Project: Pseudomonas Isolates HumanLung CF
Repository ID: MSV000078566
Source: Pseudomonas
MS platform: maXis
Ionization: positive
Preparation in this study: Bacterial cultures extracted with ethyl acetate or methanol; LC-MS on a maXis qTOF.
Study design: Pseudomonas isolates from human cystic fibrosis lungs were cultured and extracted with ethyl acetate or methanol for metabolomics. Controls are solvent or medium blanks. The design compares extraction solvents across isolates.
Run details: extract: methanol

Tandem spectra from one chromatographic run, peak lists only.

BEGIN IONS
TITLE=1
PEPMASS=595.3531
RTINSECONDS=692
593.515 27
593.341 31
580.466 30
575.410 35
554.361 31
552.334 49
526.279 45
525.282 100
524.268 29
513.228 38
509.283 42
490.316 31
487.017 31
481.360 29
462.909 29
425.183 29
391.120 27
362.917 28
360.163 34
351.918 27
341.371 30
331.180 27
315.150 31
276.895 27
254.124 27
244.144 31
218.923 26
169.194 28
END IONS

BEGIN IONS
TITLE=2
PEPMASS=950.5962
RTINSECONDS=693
948.583 6
947.590 11
885.428 6
880.769 5
685.437 5
540.807 6
474.943 6
338.968 6
336.930 5
294.949 5
289.199 22
288.922 11
288.285 7
288.195 100
288.058 5
287.181 15
287.113 18
287.071 16
286.269 5
286.179 84
285.097 9
242.189 6
226.952 5
217.113 7
183.068 6
161.852 6
144.096 6
132.174 7
END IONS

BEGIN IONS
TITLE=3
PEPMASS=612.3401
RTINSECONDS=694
610.411 33
610.355 93
610.184 43
609.403 32
609.359 51
536.342 27
478.290 25
470.228 35
386.122 26
371.239 23
356.066 23
355.068 30
300.057 22
287.184 25
270.987 24
269.248 23
268.106 23
242.130 27
241.119 81
240.112 100
232.096 34
231.089 61
227.099 26
198.101 36
195.090 29
136.077 37
132.074 23
100.110 25
END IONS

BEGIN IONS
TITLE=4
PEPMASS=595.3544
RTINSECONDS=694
593.675 62
593.402 53
593.045 55
592.506 54
592.346 50
573.550 51
560.317 57
529.530 54
526.339 72
525.289 100
509.263 58
507.224 62
473.192 53
461.022 65
458.441 57
455.307 54
425.189 62
391.906 55
272.841 49
271.161 54
265.962 97
263.157 55
257.105 63
256.193 68
229.105 53
226.947 51
213.110 58
111.044 77
END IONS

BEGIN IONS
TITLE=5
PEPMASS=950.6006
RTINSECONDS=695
948.596 14
947.723 8
947.581 11
885.387 6
879.728 10
781.810 6
685.431 9
289.198 27
289.107 9
288.283 13
288.195 100
287.186 21
287.112 7
287.071 14
286.181 57
285.129 6
284.906 6
270.977 7
269.179 6
247.970 6
226.951 6
217.105 7
215.053 7
205.781 6
200.949 6
187.941 6
178.783 8
146.059 6
END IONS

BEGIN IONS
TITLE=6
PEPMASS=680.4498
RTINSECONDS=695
678.477 4
677.444 2
666.461 4
665.459 10
664.457 62
663.680 2
663.453 100
652.663 2
609.388 3
608.391 6
607.390 15
553.329 2
552.332 11
551.328 30
498.270 2
497.272 8
496.268 35
495.266 71
441.209 2
440.206 9
439.202 35
384.151 2
383.140 12
381.200 2
381.143 2
328.081 2
307.109 2
267.757 2
END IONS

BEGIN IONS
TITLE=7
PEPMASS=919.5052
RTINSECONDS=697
852.710 3
685.431 5
657.990 3
558.861 3
381.883 3
320.861 3
270.980 3
261.168 8
261.131 17
260.163 38
260.084 3
259.113 8
259.079 9
258.187 3
258.146 3
258.103 15
257.100 100
256.259 3
256.169 2
256.145 4
255.160 2
249.765 3
233.808 3
229.861 3
227.082 3
136.873 3
80.090 3
56.930 3
END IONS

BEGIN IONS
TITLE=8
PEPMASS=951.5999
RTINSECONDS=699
948.579 5
947.592 12
932.659 5
884.561 5
745.373 5
705.351 5
686.433 8
685.440 5
463.280 5
356.005 6
342.025 6
289.201 19
289.088 5
288.926 5
288.289 17
288.196 100
287.179 15
287.068 10
286.180 51
285.115 6
226.952 6
220.938 5
217.106 6
207.265 5
202.959 6
200.954 5
198.177 6
134.022 5
END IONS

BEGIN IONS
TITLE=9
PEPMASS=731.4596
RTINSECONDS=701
729.456 2
728.461 6
727.458 7
705.478 1
690.457 1
689.450 3
688.442 18
688.365 2
687.442 69
687.316 1
686.438 100
685.436 6
664.455 4
663.454 8
608.376 1
592.550 2
591.531 1
590.535 2
589.520 2
552.336 1
551.333 6
527.164 1
496.269 2
495.266 5
440.209 2
439.203 2
167.979 1
136.008 1
END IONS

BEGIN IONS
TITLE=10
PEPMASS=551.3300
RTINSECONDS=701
549.363 88
548.859 74
548.827 57
548.757 62
548.314 57
548.128 74
526.858 69
519.966 61
519.843 52
504.283 61
486.968 64
483.326 71
483.282 57
481.255 89
425.258 52
410.401 59
405.189 52
352.376 59
311.300 57
298.350 100
290.680 62
288.929 66
251.163 55
226.947 61
226.749 56
219.076 54
170.100 64
95.871 70
END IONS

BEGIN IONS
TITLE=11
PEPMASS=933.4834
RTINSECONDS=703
930.594 7
902.625 8
685.439 10
431.937 8
335.237 7
333.199 6
327.932 7
277.175 7
275.156 8
275.115 14
274.216 7
274.178 17
274.104 6
273.168 29
273.091 20
272.202 11
272.081 8
271.186 16
271.149 6
271.118 18
271.079 100
270.295 7
270.181 14
267.148 7
265.958 6
240.229 7
210.113 7
71.012 8
END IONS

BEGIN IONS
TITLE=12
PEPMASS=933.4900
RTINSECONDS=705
933.492 8
929.738 9
800.419 8
765.514 9
762.484 8
685.444 13
568.754 9
414.927 10
371.962 10
276.110 19
275.180 10
275.110 18
275.067 8
274.177 8
274.087 10
273.165 19
273.096 35
272.198 26
272.077 13
271.195 10
271.078 100
270.181 17
269.103 8
267.129 9
226.947 16
158.961 8
135.000 9
134.961 7
END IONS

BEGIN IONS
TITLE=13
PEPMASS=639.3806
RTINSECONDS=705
637.544 42
636.567 33
636.381 55
636.216 34
632.442 38
599.326 34
591.286 34
578.716 50
578.122 43
569.325 100
552.263 34
533.350 35
525.288 46
474.031 35
467.302 34
461.303 35
378.024 34
372.981 34
360.328 45
331.187 62
314.266 38
313.297 39
287.079 33
260.160 42
259.913 38
244.946 36
233.100 34
52.032 34
END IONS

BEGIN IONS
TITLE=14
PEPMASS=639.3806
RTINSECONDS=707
637.545 100
637.414 38
637.378 83
637.335 38
635.469 35
569.304 37
568.157 37
558.255 41
556.268 40
512.187 37
500.910 36
500.786 34
474.309 41
467.314 42
431.981 35
375.205 41
369.940 36
332.192 45
309.141 46
243.134 36
243.091 39
240.114 37
226.955 34
224.120 44
223.088 48
163.148 43
135.004 36
119.061 44
END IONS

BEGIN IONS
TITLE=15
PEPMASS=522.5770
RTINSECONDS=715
520.536 100
519.394 37
509.369 35
507.440 29
504.312 34
481.322 36
447.866 30
447.298 30
444.697 36
396.681 37
390.185 50
388.849 78
365.371 33
343.763 30
285.300 33
271.323 32
270.312 99
268.295 48
266.292 35
245.100 29
243.126 30
220.908 30
216.927 32
189.166 38
184.888 32
156.800 32
150.975 35
122.093 29
END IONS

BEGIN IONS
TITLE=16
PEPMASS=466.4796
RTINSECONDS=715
464.303 53
463.774 38
463.412 20
463.290 53
391.196 20
382.897 21
332.962 22
331.185 22
330.941 26
329.135 26
313.324 25
295.342 23
285.287 21
285.001 20
270.283 19
268.945 29
265.962 48
257.269 23
256.263 33
242.248 100
228.236 25
226.218 19
226.122 20
214.120 20
130.120 21
129.985 45
103.966 29
97.982 19
END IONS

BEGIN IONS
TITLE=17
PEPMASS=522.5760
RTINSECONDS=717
520.599 95
520.509 69
517.675 75
516.670 97
513.942 75
513.243 76
512.495 100
507.444 71
504.781 68
486.904 76
481.531 81
466.482 95
464.861 73
457.105 66
456.837 75
447.959 68
440.982 68
401.339 66
377.260 75
270.313 81
268.307 78
254.252 68
245.097 86
240.280 93
233.032 69
183.015 80
155.091 66
137.133 71
END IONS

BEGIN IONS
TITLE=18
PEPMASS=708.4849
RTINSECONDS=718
706.477 2
669.477 2
666.461 2
665.454 8
665.372 2
664.457 33
663.564 1
663.455 61
663.336 1
609.399 2
608.393 12
607.387 16
553.334 3
552.333 18
551.329 50
497.271 11
496.268 30
495.266 100
441.212 3
440.207 11
439.203 26
439.017 1
385.049 1
384.147 1
383.141 6
364.176 2
363.174 2
327.077 1
END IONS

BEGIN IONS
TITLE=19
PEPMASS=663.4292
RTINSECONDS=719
609.397 4
608.394 20
607.500 2
607.390 41
552.397 2
552.330 3
551.326 18
521.461 2
498.267 2
497.272 4
496.269 27
495.264 100
441.208 2
440.207 18
439.203 54
384.145 5
383.138 18
379.296 2
371.965 2
363.175 3
336.752 2
328.079 2
327.078 5
313.299 2
311.846 2
307.109 3
148.121 3
147.115 2
END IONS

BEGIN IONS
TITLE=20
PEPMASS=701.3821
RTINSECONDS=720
699.631 29
699.416 31
697.428 27
691.921 27
685.426 32
684.426 22
683.942 21
682.907 22
682.418 38
640.420 29
621.419 26
604.229 24
566.887 45
561.541 28
498.897 36
467.816 26
463.908 19
462.392 19
430.919 66
415.234 22
371.099 26
362.930 32
362.892 24
235.166 21
233.108 20
226.950 100
185.129 24
158.964 35
END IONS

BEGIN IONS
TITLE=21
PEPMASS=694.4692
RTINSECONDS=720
692.157 14
664.454 44
663.452 63
626.419 11
608.386 13
607.389 27
552.503 30
552.333 24
551.504 29
551.328 78
498.897 10
497.269 10
496.270 40
495.335 12
495.264 100
452.227 9
440.205 18
439.203 25
420.889 10
415.226 9
383.140 11
362.691 9
261.232 9
220.926 11
176.063 10
166.165 9
147.117 9
125.019 9
END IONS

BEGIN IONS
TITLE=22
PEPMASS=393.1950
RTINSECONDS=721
391.209 30
389.727 50
381.225 100
380.727 50
378.727 47
372.123 45
369.210 72
364.308 34
333.275 32
329.190 38
325.123 49
305.053 42
301.823 53
298.775 53
286.101 49
269.024 87
265.955 38
259.110 43
257.959 32
251.008 56
227.195 34
225.014 50
217.987 33
148.117 40
147.116 29
120.988 77
END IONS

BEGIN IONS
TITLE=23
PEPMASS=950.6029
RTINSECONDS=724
948.697 6
879.735 7
685.441 7
661.513 6
434.899 7
418.940 6
291.164 6
289.298 6
289.199 29
289.127 8
288.296 12
288.195 100
287.698 6
287.182 18
287.146 7
287.112 9
287.078 10
286.275 10
286.179 88
285.980 6
285.202 8
285.130 7
284.262 6
231.177 6
226.955 6
217.074 6
216.921 5
187.056 6
END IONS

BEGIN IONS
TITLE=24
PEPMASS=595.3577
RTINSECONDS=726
593.500 100
593.386 93
593.332 58
592.359 39
591.897 42
525.282 70
523.039 40
516.272 41
482.549 38
472.756 46
468.521 53
460.920 41
401.985 54
401.921 42
390.039 38
367.168 38
317.213 39
294.946 58
283.950 44
265.968 44
265.073 53
226.949 40
219.077 42
189.903 41
189.095 50
180.128 42
177.117 45
151.970 39
END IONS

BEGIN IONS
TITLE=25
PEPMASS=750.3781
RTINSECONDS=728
748.379 3
747.415 5
747.353 3
713.380 5
712.374 25
711.381 51
710.384 51
710.051 4
709.378 100
695.348 3
694.349 3
693.347 5
686.436 14
685.436 43
685.326 3
665.451 3
664.450 10
663.451 8
653.328 4
617.508 3
608.393 5
581.382 3
552.321 3
551.331 6
496.271 5
495.263 4
419.250 3
405.119 3
END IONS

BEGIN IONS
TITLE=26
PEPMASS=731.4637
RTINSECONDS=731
729.569 1
729.466 2
728.463 6
727.999 1
727.461 2
690.454 1
689.781 1
689.459 3
688.625 1
688.443 12
687.442 50
687.316 1
686.437 100
685.768 1
685.434 7
678.532 2
665.457 2
664.453 2
663.451 9
608.407 1
592.533 1
591.532 2
589.518 1
552.319 2
551.329 3
496.269 3
495.263 8
END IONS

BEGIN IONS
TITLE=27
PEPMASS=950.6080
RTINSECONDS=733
948.593 11
947.578 14
947.131 5
289.202 23
289.117 5
288.291 11
288.195 100
288.157 5
287.216 5
287.182 11
287.110 13
287.073 18
286.228 5
286.179 47
285.209 5
285.131 7
285.095 8
285.059 6
284.283 5
277.768 5
270.984 8
254.217 5
226.949 7
220.937 5
220.178 5
148.955 5
140.993 5
91.908 7
END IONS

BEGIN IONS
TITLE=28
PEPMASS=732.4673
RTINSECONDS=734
732.472 10
730.915 6
730.485 5
729.598 5
729.552 5
729.461 6
728.461 14
689.444 15
688.445 61
687.440 100
686.434 11
665.464 5
664.456 13
663.452 42
608.401 5
593.541 6
592.541 7
591.537 15
566.899 5
552.330 6
551.334 11
496.265 15
495.266 30
489.181 5
440.207 7
439.202 9
430.917 6
415.258 5
END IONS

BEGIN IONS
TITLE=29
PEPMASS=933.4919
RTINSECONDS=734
930.961 11
930.500 9
864.534 11
686.450 9
671.484 9
392.894 9
275.106 21
275.070 19
274.180 17
274.146 9
273.198 10
273.168 10
273.130 9
273.091 54
273.040 9
272.201 22
272.159 14
272.080 19
271.187 10
271.150 9
271.080 100
270.203 15
270.184 11
270.082 9
265.961 20
265.141 16
260.869 9
134.019 9
END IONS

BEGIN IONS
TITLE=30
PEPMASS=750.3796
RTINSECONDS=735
713.383 4
712.381 18
711.380 50
710.383 46
709.381 100
696.344 1
695.350 2
694.352 2
693.348 4
685.431 4
END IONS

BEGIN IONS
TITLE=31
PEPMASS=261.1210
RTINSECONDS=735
259.210 100
259.165 53
244.111 76
243.126 49
242.931 89
234.078 50
233.069 50
232.091 55
224.795 66
223.131 72
217.068 67
215.914 53
203.098 66
198.156 66
191.943 63
181.160 62
175.060 57
164.007 72
154.823 51
148.073 57
148.015 55
143.025 50
137.096 59
133.053 51
102.915 53
53.962 84
END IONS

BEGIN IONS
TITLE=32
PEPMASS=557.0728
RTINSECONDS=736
555.417 52
555.308 100
555.238 81
554.550 37
554.379 40
554.282 39
553.294 35
535.744 38
515.321 40
511.334 36
501.265 44
471.209 38
450.362 53
420.893 41
381.287 43
354.028 39
305.289 43
295.014 53
288.191 36
271.985 43
270.976 42
255.126 53
226.949 36
218.913 36
217.103 48
129.983 51
122.095 35
44.984 35
END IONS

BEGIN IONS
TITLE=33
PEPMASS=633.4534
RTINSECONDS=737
631.593 24
631.383 51
631.283 62
630.400 32
629.371 27
617.423 38
598.939 29
569.306 32
568.307 25
566.752 27
534.354 25
506.318 24
498.908 32
474.324 25
451.221 30
430.912 100
399.779 23
391.275 23
381.326 32
362.931 79
358.965 25
261.133 28
240.114 30
226.951 65
187.092 25
165.149 26
158.969 71
138.078 25
END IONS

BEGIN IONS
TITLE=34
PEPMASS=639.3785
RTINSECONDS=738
637.396 85
636.485 66
635.453 54
619.958 51
594.380 57
591.328 56
569.308 100
533.812 55
518.351 54
486.721 53
416.245 65
393.206 84
389.223 53
338.149 59
311.305 53
310.310 54
308.686 58
260.124 50
242.124 86
241.126 83
240.118 81
231.096 51
226.095 57
198.137 64
184.094 50
162.044 53
136.077 86
122.098 94
END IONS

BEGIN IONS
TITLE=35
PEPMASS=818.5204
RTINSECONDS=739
816.745 10
816.520 77
815.513 100
814.547 12
751.465 12
686.425 14
576.514 13
575.504 47
515.406 10
501.818 12
475.253 10
430.905 12
286.178 10
268.072 13
266.044 29
265.960 11
244.307 14
217.109 20
215.088 14
196.787 9
195.010 10
182.161 9
178.992 10
171.030 12
138.132 11
135.115 9
123.133 11
123.118 10
END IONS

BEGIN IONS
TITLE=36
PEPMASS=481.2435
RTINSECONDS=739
479.477 51
479.241 63
478.487 58
442.289 49
441.293 100
419.210 44
407.205 43
398.126 48
395.136 49
364.965 53
361.196 57
347.177 46
337.217 43
308.200 59
305.168 69
293.178 45
283.261 44
261.133 44
256.265 57
255.186 43
244.917 54
244.226 54
221.136 42
217.051 51
209.044 56
166.086 64
163.148 47
118.086 42
END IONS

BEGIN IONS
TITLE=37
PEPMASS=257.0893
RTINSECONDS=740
255.195 81
255.152 56
255.111 76
244.149 68
243.946 80
232.213 63
230.083 88
229.136 95
228.153 85
226.156 63
211.164 63
200.976 85
190.914 69
190.084 61
189.084 66
175.064 97
170.175 100
158.099 61
140.920 91
130.991 71
100.977 71
END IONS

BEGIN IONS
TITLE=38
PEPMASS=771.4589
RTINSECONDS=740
769.633 64
769.570 38
768.695 44
768.553 61
768.059 45
767.590 36
701.439 34
661.453 38
649.112 43
579.227 46
522.431 38
520.482 35
507.791 46
498.898 46
431.921 36
430.908 66
391.027 38
380.247 43
374.257 42
365.908 34
294.936 34
226.950 66
207.084 40
195.004 38
135.007 36
109.084 40
108.109 43
108.080 100
END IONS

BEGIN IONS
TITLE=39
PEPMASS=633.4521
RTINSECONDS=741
631.459 38
631.387 29
630.386 45
630.354 44
617.440 40
585.354 28
579.515 34
569.312 42
567.729 31
552.304 26
533.353 37
525.301 26
465.264 27
460.265 28
430.908 87
407.210 26
406.190 31
363.936 29
362.928 100
294.950 28
240.118 32
239.196 27
231.090 48
226.951 31
209.090 32
177.108 50
158.963 30
121.064 27
END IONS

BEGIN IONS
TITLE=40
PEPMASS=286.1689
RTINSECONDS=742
284.333 65
284.206 28
279.792 25
271.202 25
263.305 30
228.099 22
218.922 28
215.121 31
212.142 26
210.800 31
209.004 28
202.092 26
200.069 24
188.070 64
187.059 26
186.052 78
177.063 22
175.066 100
158.094 29
156.107 27
147.064 36
146.061 38
127.935 36
127.075 30
110.855 26
107.081 29
106.089 23
100.885 25
END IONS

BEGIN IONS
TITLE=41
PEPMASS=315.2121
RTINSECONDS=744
313.695 60
313.374 57
313.206 93
313.163 100
312.354 45
304.137 52
298.239 44
297.157 56
252.021 45
235.967 66
206.967 56
184.113 44
180.102 44
175.066 66
150.959 52
146.066 41
139.053 67
124.975 56
110.046 48
107.054 52
107.009 51
END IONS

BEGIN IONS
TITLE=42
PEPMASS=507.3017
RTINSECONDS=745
505.548 29
505.447 69
505.317 28
505.251 64
504.436 28
504.291 69
459.289 31
459.218 31
441.295 100
438.233 32
437.233 83
435.208 31
424.233 28
415.280 28
410.764 34
371.159 30
303.288 27
293.155 32
288.925 32
280.742 30
278.892 29
273.182 29
265.965 29
261.143 29
243.115 66
194.150 27
175.148 32
155.072 38
END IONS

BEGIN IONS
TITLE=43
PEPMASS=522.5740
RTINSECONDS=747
520.828 58
520.505 100
519.453 58
519.265 56
515.222 58
505.070 59
497.363 83
493.669 56
492.724 58
463.267 66
439.111 68
437.249 65
431.146 70
396.002 61
370.219 92
333.112 58
317.201 58
295.189 58
275.268 58
271.318 69
268.230 70
264.013 70
231.187 76
230.939 69
227.952 56
207.210 56
130.990 65
127.971 82
END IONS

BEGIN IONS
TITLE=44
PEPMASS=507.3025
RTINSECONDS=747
505.499 29
505.441 70
505.320 30
505.191 24
504.526 42
504.435 100
502.560 27
465.235 25
460.219 26
459.225 23
453.783 27
444.015 24
442.296 35
441.268 26
439.882 25
435.084 33
421.222 27
369.194 23
365.194 28
336.265 22
321.243 25
270.983 26
254.149 32
227.178 28
226.951 22
216.925 23
122.116 38
119.085 22
END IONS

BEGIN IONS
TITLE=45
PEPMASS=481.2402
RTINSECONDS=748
479.458 66
479.209 54
478.484 92
477.965 57
443.299 51
442.305 100
441.289 97
434.242 62
413.224 83
412.237 57
411.119 51
406.200 67
397.139 53
377.429 51
344.931 55
311.072 50
303.143 59
296.031 55
288.930 49
271.154 63
254.155 75
226.221 57
226.124 62
199.091 47
162.996 51
139.114 70
106.948 49
70.016 74
END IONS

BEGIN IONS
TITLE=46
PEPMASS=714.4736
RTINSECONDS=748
712.573 12
712.435 15
712.401 20
711.428 57
711.379 16
710.164 10
648.623 11
583.374 9
578.526 25
577.519 100
575.521 10
552.508 14
551.499 22
549.821 10
547.467 9
430.909 11
331.220 11
313.280 9
282.275 10
246.100 17
226.946 16
221.222 14
205.074 11
176.035 13
166.166 9
164.008 30
158.967 10
149.131 18
END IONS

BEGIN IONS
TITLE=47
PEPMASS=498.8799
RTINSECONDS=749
497.348 10
497.290 11
497.249 14
497.186 9
496.302 9
479.493 8
474.348 9
460.356 9
441.302 8
434.056 13
433.206 9
415.240 9
377.143 9
363.935 8
362.924 17
360.944 8
358.032 8
294.934 17
279.990 10
273.147 9
253.069 11
226.954 100
158.965 22
156.986 8
143.087 8
133.086 8
93.988 10
90.980 11
END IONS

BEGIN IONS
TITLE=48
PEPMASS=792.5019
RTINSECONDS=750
769.122 9
754.366 13
751.411 15
750.396 14
727.462 10
712.389 28
711.386 43
710.387 40
709.380 100
709.100 11
693.361 14
612.892 8
551.502 9
550.485 22
549.485 49
511.225 8
507.816 8
505.322 8
497.152 9
371.262 9
313.276 11
265.963 8
253.021 10
212.210 9
191.182 8
134.121 11
130.155 9
111.115 8
END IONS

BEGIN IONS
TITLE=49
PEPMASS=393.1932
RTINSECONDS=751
391.198 48
390.364 65
390.187 100
373.234 46
371.242 73
355.168 46
341.264 52
327.919 65
327.018 54
324.705 47
322.979 44
259.048 46
227.202 57
226.943 48
150.031 54
84.911 53
END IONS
